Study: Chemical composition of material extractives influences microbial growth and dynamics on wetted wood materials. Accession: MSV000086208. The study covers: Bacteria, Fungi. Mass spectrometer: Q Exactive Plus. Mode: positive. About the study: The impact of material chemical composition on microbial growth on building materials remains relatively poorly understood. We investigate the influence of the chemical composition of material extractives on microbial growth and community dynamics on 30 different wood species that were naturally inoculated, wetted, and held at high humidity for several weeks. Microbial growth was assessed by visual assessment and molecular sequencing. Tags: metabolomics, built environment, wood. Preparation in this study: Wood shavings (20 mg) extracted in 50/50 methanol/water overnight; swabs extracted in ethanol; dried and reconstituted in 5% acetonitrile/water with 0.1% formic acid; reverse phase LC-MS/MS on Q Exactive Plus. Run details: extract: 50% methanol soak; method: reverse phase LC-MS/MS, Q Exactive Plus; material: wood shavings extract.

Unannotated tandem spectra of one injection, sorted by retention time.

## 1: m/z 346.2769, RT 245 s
strong (>30%): 75.0260 286.2192
medium (5-30%): 304.2299 117.0729 93.0365 287.2219 230.2114
weak (<5%): 242.2290 89.0413 260.2394 305.2339

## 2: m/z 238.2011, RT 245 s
strong (>30%): 105.0332 163.0751 177.0540 59.0493
medium (5-30%): 149.0599 203.0347 221.0443 131.0491 179.0351 123.0441 221.0840
weak (<5%): 75.0440 214.9625

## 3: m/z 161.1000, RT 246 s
strong (>30%): 84.9595 113.9634 133.0646 118.0317
medium (5-30%): 75.0260 99.9690 92.0526 98.9613 117.9792 97.9684 114.9654 117.0694 72.9370 125.9860 114.9559 115.9637 127.9791 74.0416

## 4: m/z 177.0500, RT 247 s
strong (>30%): 149.0231
medium (5-30%): 96.9609 128.9505 117.9345 113.9635 135.9452 114.9715 150.0267 118.0316 158.9608
weak (<5%): 55.9347 107.9503 75.0260 70.9577 141.9585 159.9456 89.9398 97.9685

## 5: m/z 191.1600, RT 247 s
strong (>30%): 59.0493 105.9627
medium (5-30%): 149.9525 154.9665 57.0701 143.0339 101.0596 174.0547 113.9401
weak (<5%): 125.9641 84.9373 137.9636 101.0231 73.0645 131.9508 83.9296 149.0229 173.0964

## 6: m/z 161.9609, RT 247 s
strong (>30%): 105.0333 89.0595 145.0648 121.0645 57.0701
medium (5-30%): 118.9427 101.9642 119.9762 131.0492 100.9568 55.9344 55.0543 74.9527 90.9476 72.9371 85.0281 100.9320 69.0333

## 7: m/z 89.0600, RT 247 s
strong (>30%): 61.0285 56.9650 72.0442 70.0651
medium (5-30%): 72.0808 89.0595 70.9803 71.0480 61.0075 50.9992 76.0676

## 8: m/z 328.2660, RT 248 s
strong (>30%): 98.9839 75.0260
medium (5-30%): 286.2197 117.0730
weak (<5%): 93.0365 233.0361 246.8614 281.2161 304.2281 111.8696 103.0389

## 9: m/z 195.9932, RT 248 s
strong (>30%): 81.0334 163.0750
medium (5-30%): 109.0283 113.9403 113.9634 154.9668 126.9720 177.0906 108.9614 85.9452 131.9508 151.0385 137.0596 89.0594 83.9296 164.0790 109.9589 125.9642

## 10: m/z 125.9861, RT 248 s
strong (>30%): 84.9595 81.0698 109.1012 89.9398 81.0333
medium (5-30%): 85.9453 67.9348 69.0334 109.0281 80.9924 79.0540 109.0646 67.0541 83.0489 108.9614 71.0489 99.0032 78.9969

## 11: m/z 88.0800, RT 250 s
strong (>30%): 56.9650 70.0651 61.0286
medium (5-30%): 72.0443 61.0073 70.0125
weak (<5%): 70.9804 79.0176 71.0490

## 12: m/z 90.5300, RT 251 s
strong (>30%): 56.9650
medium (5-30%): 72.9370 65.0387 70.0124 72.0805 61.0074
weak (<5%): 70.9802 60.9578 79.0175 72.0441

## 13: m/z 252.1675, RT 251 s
strong (>30%): 120.0570 149.0231
medium (5-30%): 163.0748 152.0462 59.0492 97.0280 105.0331 150.0269 121.0601 101.0595 86.9168 89.9671 68.0235

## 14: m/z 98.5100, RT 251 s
strong (>30%): 56.9650 81.0698 70.0125 61.0074 72.9370
medium (5-30%): 79.0541 79.0178 71.0490 77.9987 88.0041 87.0039 78.9986 90.9476 70.9804
weak (<5%): 60.9866 77.0202 68.9935 80.9924

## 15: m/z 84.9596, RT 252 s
strong (>30%): 56.9650 67.0166 67.0542 56.0497 84.9597 56.9148

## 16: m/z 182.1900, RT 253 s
strong (>30%): 113.9636 141.9585 182.1902 97.9687
medium (5-30%): 72.9370 127.9791 56.9424
weak (<5%): 145.9294 163.9401 95.0491 140.9615 123.0440 100.1120 98.9840 96.9717 105.0333 165.0542

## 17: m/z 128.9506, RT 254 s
strong (>30%): 83.0855 55.0545 69.0699 84.0807 71.0490 111.0802 68.9971
medium (5-30%): 101.0596 59.0492 70.9418 88.0756 84.0444 111.0440 111.9683 83.0489 128.9510 93.0700 73.0647

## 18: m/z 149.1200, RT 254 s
strong (>30%): 73.0647 59.0493 121.0283 132.0034
medium (5-30%): 130.9662 104.0086 89.9399 105.0332 122.0191 113.9637 84.9594 113.9400
weak (<5%): 87.0438 65.0385 93.0333 80.9925 74.0679 131.0488

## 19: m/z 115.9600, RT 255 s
strong (>30%): 75.0259 88.0755
medium (5-30%): 69.0698 56.9649 70.0650 59.0493 93.0365 73.0646 97.0647 89.0596
weak (<5%): 89.0414 72.0805 74.9373

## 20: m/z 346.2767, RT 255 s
strong (>30%): 75.0260 286.2189
medium (5-30%): 304.2293 117.0728 93.0363 287.2216
weak (<5%): 242.2291 230.2121 260.2392 89.0416 98.9841 76.0250

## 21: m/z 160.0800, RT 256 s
strong (>30%): 113.9635
medium (5-30%): 97.9686 118.0317 72.9370 141.9583 75.0259 92.0525 133.0646 56.9424 127.9791
weak (<5%): 136.0425 114.9652 131.9739 74.0419

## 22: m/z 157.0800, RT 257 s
strong (>30%): 157.0835 115.9640 111.9682
medium (5-30%): 106.9919 69.0699 127.0388 78.9970 74.9375 56.9650 95.0856 111.0802 139.1115 93.0697 95.9731 97.0647 139.0755 81.0697 55.0543

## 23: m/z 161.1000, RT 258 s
strong (>30%): 84.9596 133.0646 113.9635 118.0317 75.0260
medium (5-30%): 99.9689 92.0524 98.9612 117.9794 97.9688 125.9860 114.9653 117.0694 72.9370 101.0596 115.9637 136.0422 74.0418

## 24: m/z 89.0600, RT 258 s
strong (>30%): 61.0286 56.9650 72.0443 70.0650
medium (5-30%): 89.0594 72.0807

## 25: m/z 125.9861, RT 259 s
strong (>30%): 84.9596 81.0698 109.1009 89.9400 109.0279 81.0334
medium (5-30%): 79.0541 67.9350 85.9451 80.9925 69.0333 67.0542 109.0646 108.9612 99.0438 85.0645 99.0030 107.0853

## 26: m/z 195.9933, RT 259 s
strong (>30%): 81.0334 163.0749
medium (5-30%): 113.9402 109.0283 113.9634 126.9719 85.9453 154.9669 177.0908 89.0597 108.9612 131.9507 83.9295 137.0596 109.9584 82.0365 161.0957 125.9639

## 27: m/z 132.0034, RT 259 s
strong (>30%): 72.9370 113.9635 115.9640
medium (5-30%): 75.0260 88.0041 117.9591 78.9989 87.0440 73.0648 89.0018 90.9476 79.9965 105.0698
weak (<5%): 83.9967 86.0600 98.9611 86.0964 70.0126

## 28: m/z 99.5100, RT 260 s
strong (>30%): 56.9650 81.0698 70.0125 61.0074
medium (5-30%): 83.0854 79.0178 88.0041 71.0491 79.0541 55.0545 72.9370 70.9803 78.9986 89.0017
weak (<5%): 82.0731 77.9985 77.0201 69.0334

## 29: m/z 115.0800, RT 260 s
strong (>30%): 75.0260 88.0755 69.0698 79.0540 56.9650 97.0647 70.0651
medium (5-30%): 96.0806 73.0647 72.0807 74.9373 93.0364 72.9368 59.0492
weak (<5%): 67.0542 55.0544 89.0416 80.0572

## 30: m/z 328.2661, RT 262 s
strong (>30%): 98.9840 75.0259
medium (5-30%): 117.0727 286.2191 304.2310 246.8629
weak (<5%): 93.0363 296.0920 89.0415 196.9859 135.8983 102.0759 60.0051

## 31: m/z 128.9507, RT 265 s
strong (>30%): 55.0545 83.0854 69.0699 84.0807 111.0801 71.0490
medium (5-30%): 68.9970 83.0489 84.0442 101.0597 88.0756 59.0492 111.9681 70.9416 96.9609 73.0647 128.9508 111.0440

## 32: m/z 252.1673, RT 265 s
strong (>30%): 120.0567 149.0230
medium (5-30%): 163.0751 152.0470 59.0493 121.0600 150.0269 123.0447 105.0331 109.1009 113.9637 241.9138 57.0701 133.1021
weak (<5%): 84.9123 82.0262 78.0633

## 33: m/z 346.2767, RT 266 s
strong (>30%): 75.0260 286.2192
medium (5-30%): 304.2302 117.0731 93.0365 287.2209
weak (<5%): 242.2303 305.2331 89.0412

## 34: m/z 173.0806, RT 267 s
strong (>30%): 132.0034 173.0794 113.9403 130.9663 109.1010
medium (5-30%): 131.9298 67.0542 113.9635 95.0853 155.0703 122.0193 126.9718 131.9508 104.0086 150.0144 85.9452 89.9398 113.0233

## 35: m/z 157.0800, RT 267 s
strong (>30%): 157.0833 115.9640 111.9681
medium (5-30%): 106.9916 69.0699 78.9969 74.9375 93.0698 56.9649 95.0852 139.1116 139.0753 97.0645 81.0697 55.0543 121.1008 127.0387 97.1009

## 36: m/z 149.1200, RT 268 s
strong (>30%): 73.0647 59.0493 121.0283 132.0034
medium (5-30%): 130.9662 89.9398 104.0086 122.0191 105.0333 84.9594 113.9402 113.9633 65.0384 121.0646 93.0334 131.0488 74.0680
weak (<5%): 112.9555

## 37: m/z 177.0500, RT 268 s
strong (>30%): 149.0231
medium (5-30%): 96.9608 128.9506 117.9346 113.9636 135.9452 114.9715 150.0267
weak (<5%): 55.9346 118.0316 158.9611 141.9586 107.9503 89.9397 75.0259 159.9460 70.9577 159.0802

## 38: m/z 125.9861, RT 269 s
strong (>30%): 84.9596 81.0698 89.9397 109.1008 81.0333
medium (5-30%): 109.0283 80.9927 67.9348 79.0539 67.0541 108.9612 85.9450 69.0334 109.0645 83.0490 71.0488 99.0030 85.0645

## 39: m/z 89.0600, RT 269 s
strong (>30%): 61.0285 72.0444 56.9648 70.0648
medium (5-30%): 89.0594 72.0805 80.0730

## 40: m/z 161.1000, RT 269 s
strong (>30%): 84.9595 113.9635 133.0646 118.0317 75.0259
medium (5-30%): 99.9688 92.0523 98.9611 97.9686 117.9796 125.9856 114.9649 72.9370 101.0595 136.0423 117.0700 115.9635 56.9423

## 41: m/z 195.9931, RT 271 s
strong (>30%): 81.0334 163.0750 113.9401
medium (5-30%): 109.0282 113.9635 89.0595 126.9719 177.0908 154.9667 108.9611 85.9452 131.9507 164.0788 83.9296 167.0339 137.0593 161.0959 125.9640

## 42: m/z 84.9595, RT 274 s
strong (>30%): 56.9650
medium (5-30%): 67.0545 84.9596 57.0336

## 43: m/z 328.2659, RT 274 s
strong (>30%): 98.9839 75.0259
weak (<5%): 117.0731 321.7466 133.9506 159.9619

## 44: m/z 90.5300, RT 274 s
strong (>30%): 56.9650
medium (5-30%): 72.9371 65.0386 72.0806 61.0073 70.0125 70.9803
weak (<5%): 72.0445 88.9641 79.0179 63.9716 73.0468

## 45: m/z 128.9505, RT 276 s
strong (>30%): 83.0854 55.0545 69.0699 71.0491 84.0808 111.0803
medium (5-30%): 88.0755 59.0491 84.0441 83.0489 101.0594 111.9681 70.9415 68.9970 96.9609 84.0884 55.0180 69.0331

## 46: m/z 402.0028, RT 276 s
strong (>30%): 256.0726 241.0494
medium (5-30%): 300.0076 257.0782 399.0754 227.0680 316.9739 128.0606

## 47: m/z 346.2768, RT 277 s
strong (>30%): 75.0259 286.2190
medium (5-30%): 304.2298 117.0728 217.9887 93.0367 287.2225
weak (<5%): 230.2116 272.1049 261.0078 242.2293 89.0414

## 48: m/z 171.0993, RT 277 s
strong (>30%): 130.9662
medium (5-30%): 128.9506 109.9586 171.0995 139.0387 107.0854 89.9396 69.0700 112.9557 84.9594 93.0697 95.0855 89.0708 111.0802 111.0439 96.9610 135.1169 125.0960

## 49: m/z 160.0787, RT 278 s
strong (>30%): 113.9635
medium (5-30%): 97.9687 118.0317 72.9371 75.0260 141.9585 92.0525 56.9424 133.0646 127.9792
weak (<5%): 136.0421 74.0420 114.9642 131.9740 96.9607 90.9474

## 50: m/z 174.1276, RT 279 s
strong (>30%): 174.1275 132.0035
medium (5-30%): 94.9653 109.1010 67.0540 111.0439 155.0699 126.9549 147.0440 133.9294 113.9403 121.0225 113.9637 132.0805 103.0117 95.0855 130.9663 122.0195

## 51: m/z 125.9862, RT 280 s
strong (>30%): 84.9596 81.0698 109.1011 81.0334 109.0280 79.0540
medium (5-30%): 80.9926 69.0334 67.0541 67.9348 99.0030 109.0648 85.9452 89.9399 108.9613 85.0647 107.0854 99.0441

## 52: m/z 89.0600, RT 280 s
strong (>30%): 72.0444 61.0285 70.0649
medium (5-30%): 72.0807 56.9648 89.0592 56.0844

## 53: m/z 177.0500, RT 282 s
strong (>30%): 149.0232
medium (5-30%): 96.9609 128.9506 113.9635 150.0266 117.9346 118.0318 135.9454
weak (<5%): 114.9714 158.9611 55.9346 75.0260 141.9586 107.9505 149.0591 70.9580 89.9396 159.9460

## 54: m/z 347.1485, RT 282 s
strong (>30%): 75.0260 286.2194
medium (5-30%): 304.2294 287.2220 117.0728 272.1035 217.9900 258.0883 93.0365 305.2335
weak (<5%): 76.0255 239.0010 89.0419 194.9737 241.0857 242.2295 230.2121 193.9661

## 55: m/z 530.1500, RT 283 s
strong (>30%): 193.0492 221.0440 239.0545 123.0438
medium (5-30%): 177.0543 211.0599 203.0333
weak (<5%): 159.0437 240.0577 194.0516 222.0478

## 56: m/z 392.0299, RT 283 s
strong (>30%): 217.9895 149.0231 194.9736 193.9658
medium (5-30%): 211.9759 235.9763 238.9994 290.0086 266.9945 150.0266 195.9811 218.9923 176.9633
weak (<5%): 235.9987 208.9895 207.9814 57.0699

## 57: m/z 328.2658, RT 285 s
strong (>30%): 98.9840 75.0259
medium (5-30%): 239.0007 286.2190 117.0728
weak (<5%): 247.8944 103.0790 61.9683

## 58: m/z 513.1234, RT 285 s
strong (>30%): 123.0439 193.0493 221.0440 177.0544
medium (5-30%): 203.0333 239.0545 159.0436 149.0595
weak (<5%): 222.0475 211.0601 175.0390 131.0491 194.0528 178.0580

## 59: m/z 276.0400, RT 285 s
strong (>30%): 222.0476 194.0528 178.0578 124.0473 123.0439
medium (5-30%): 223.0489 240.0582 157.0493 177.0545 193.0492 204.0371 195.0533 186.0435 221.0442 160.0471 149.0598 179.0600 212.0637

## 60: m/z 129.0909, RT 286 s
strong (>30%): 83.0854 69.0698 55.0545 84.0807 71.0491 111.0801
medium (5-30%): 59.0492 84.0443 88.0755 101.0597 83.0489 89.0594 129.0907 88.1119 68.9969 55.0180 56.0577 111.9680

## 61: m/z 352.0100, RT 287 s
strong (>30%): 238.9993 266.9944 224.9839 290.0111
medium (5-30%): 194.9732 178.9787 192.9948 206.9737 248.9837 248.0001 196.9892 223.0053 135.0437 211.0045 220.9890 262.0153 123.0443 182.9746

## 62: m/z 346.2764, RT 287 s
strong (>30%): 75.0260 286.2194 304.2294
medium (5-30%): 117.0729 217.9897 93.0365 272.1046 287.2224
weak (<5%): 261.0089 258.0875 193.9659 242.2302 218.9948 238.9998 230.2115 194.9741 149.0594 76.0253

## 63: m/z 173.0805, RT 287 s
strong (>30%): 132.0033 173.0804 109.1010 67.0540 155.0700 113.9401 95.0852 111.0438
medium (5-30%): 83.0488 113.9637 130.9663 139.0752 113.0229 131.9507 127.0754 150.0140 71.0491 109.0646

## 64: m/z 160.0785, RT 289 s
strong (>30%): 113.9635 118.0317
medium (5-30%): 75.0259 92.0524 97.9686 133.0645 72.9370 141.9582 56.9424 127.9792 136.0422 74.0418 131.0490
weak (<5%): 117.0702 101.0594 95.0854

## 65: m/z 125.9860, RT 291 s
strong (>30%): 81.0698 84.9595 109.1012 81.0334 79.0541 109.0648
medium (5-30%): 67.0541 69.0335 109.0284 80.9927 69.0698 111.0204 83.0489 55.0544 89.9398 108.9614 85.9456 67.9349

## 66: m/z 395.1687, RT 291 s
strong (>30%): 222.0058 198.9895 137.0594
medium (5-30%): 208.9874 266.9806 222.9894 223.0089 240.0020 157.9744
weak (<5%): 292.9667 144.9544 80.0056

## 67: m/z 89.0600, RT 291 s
strong (>30%): 61.0285 72.0441 70.0651
medium (5-30%): 72.0805 55.0830 56.9648

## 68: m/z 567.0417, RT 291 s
strong (>30%): 266.9941 265.9865 221.9969 343.0253 238.9989 248.9837 281.0098
medium (5-30%): 310.9848 283.9984 309.0054 344.0302 194.9735 345.0388 237.9925 195.9813 240.0058 236.9835 224.9839

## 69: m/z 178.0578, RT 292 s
strong (>30%): 149.0232
medium (5-30%): 150.0266 118.0318 147.0438 75.0260 178.0575 149.0593 113.9637 131.0495 159.0441 161.0598 105.0334 112.0173
weak (<5%): 141.9586 121.0225 161.0963 59.0493 128.9506

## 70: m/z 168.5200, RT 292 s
strong (>30%): 109.0282 141.0544
medium (5-30%): 81.0333 126.0310 123.0438 127.0389 151.0501
weak (<5%): 107.0854 154.0257 151.0386 93.0698 137.0232 133.1010 123.1165 95.0493

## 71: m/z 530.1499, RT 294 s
strong (>30%): 193.0491 221.0439 239.0544 123.0437
medium (5-30%): 177.0542 211.0596 203.0335
weak (<5%): 159.0436 222.0473 194.0524 240.0582

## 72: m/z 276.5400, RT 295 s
strong (>30%): 157.0493 223.0489
medium (5-30%): 115.0389 195.0536 129.0181 123.0439 177.0541 186.0437 179.0595 149.0598 241.0600 193.0493 221.0437 125.0485 167.0701 124.0472 223.0275 194.0528

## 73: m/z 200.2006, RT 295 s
strong (>30%): 200.2005 69.0698 96.9607 128.9503 137.9640
medium (5-30%): 111.1165 74.0963 159.9456 113.9635 117.9346 158.9610 155.9747 141.9584 114.9714 88.0755 135.9454 70.9577 182.9618

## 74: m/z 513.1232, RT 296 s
strong (>30%): 123.0438 221.0441 193.0493 177.0543
medium (5-30%): 203.0336 239.0549 159.0439 149.0595 211.0595 131.0487 222.0480
weak (<5%): 124.0473 178.0582 175.0393 194.0522 165.0544
